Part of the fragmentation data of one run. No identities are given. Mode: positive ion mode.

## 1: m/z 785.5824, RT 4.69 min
357.2725:100
358.2751:17
375.2885:11
261.1797:9
339.2625:8
357.2321:7
301.2160:7
541.2784:5
619.0743:5
337.1095:5

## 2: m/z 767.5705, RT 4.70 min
357.2730:100
358.2762:31
147.1138:24
175.1400:12
189.1635:12
569.2673:11
375.2818:10
539.2996:10
266.1203:10
694.5016:10

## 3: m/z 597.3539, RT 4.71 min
180.0996:100
470.2629:30
595.3483:26
305.1809:24
573.2625:19
166.0821:18
471.2650:18
208.0601:17
102.0658:14
133.0909:14

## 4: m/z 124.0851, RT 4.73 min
124.0847:100
124.0355:10
123.0768:5

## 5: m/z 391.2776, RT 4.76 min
373.2723:100
355.2571:90
112.0867:45
337.2530:42
374.3157:39
389.2639:33
356.2659:32
201.1641:29
95.0615:23
327.2650:19

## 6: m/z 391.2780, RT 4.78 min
373.2693:100
355.2577:74
391.2799:47
356.2881:38
327.2654:29
337.2488:26
309.2509:25
374.2752:24
215.1739:21
389.2625:14

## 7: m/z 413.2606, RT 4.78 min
413.2553:100
357.2846:19
405.2554:11
144.1046:10
261.1242:10
333.3186:9
355.2547:9
337.1559:9
122.0919:9
203.1571:8

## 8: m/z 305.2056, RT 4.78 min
149.0939:100
231.0815:22
79.0558:14
145.0518:11
183.0894:11
150.0940:10
119.0838:10
194.9417:10
232.1167:9
271.1241:9

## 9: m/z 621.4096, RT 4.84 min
621.4094:100
539.9987:42
245.9331:21
558.0097:21
413.9692:20
477.9789:20
289.9403:18
287.9432:18
393.9639:16
331.9453:15

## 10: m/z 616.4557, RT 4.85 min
539.9976:100
616.4509:90
243.9342:70
349.9576:54
393.9613:53
245.9346:50
558.0045:46
247.9319:45
373.9556:42
309.9480:37

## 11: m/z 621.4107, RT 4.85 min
621.4100:100
540.0003:24
245.9336:13
393.9667:12
477.9838:12
558.0126:11
331.9499:10
287.9435:8
413.9711:7
541.0028:7

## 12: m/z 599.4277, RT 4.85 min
117.0890:100
175.1310:50
233.1705:42
115.0710:23
599.4277:21
471.2610:16
269.9911:11
309.2213:11
102.0651:10
442.2420:10

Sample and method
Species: Homo sapiens
MS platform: impact
Time: day 24
Clinical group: healthy
Material: feces
Extract: ethanol-water (9:1)
Method: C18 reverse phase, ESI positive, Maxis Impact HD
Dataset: Malawi Legume Study
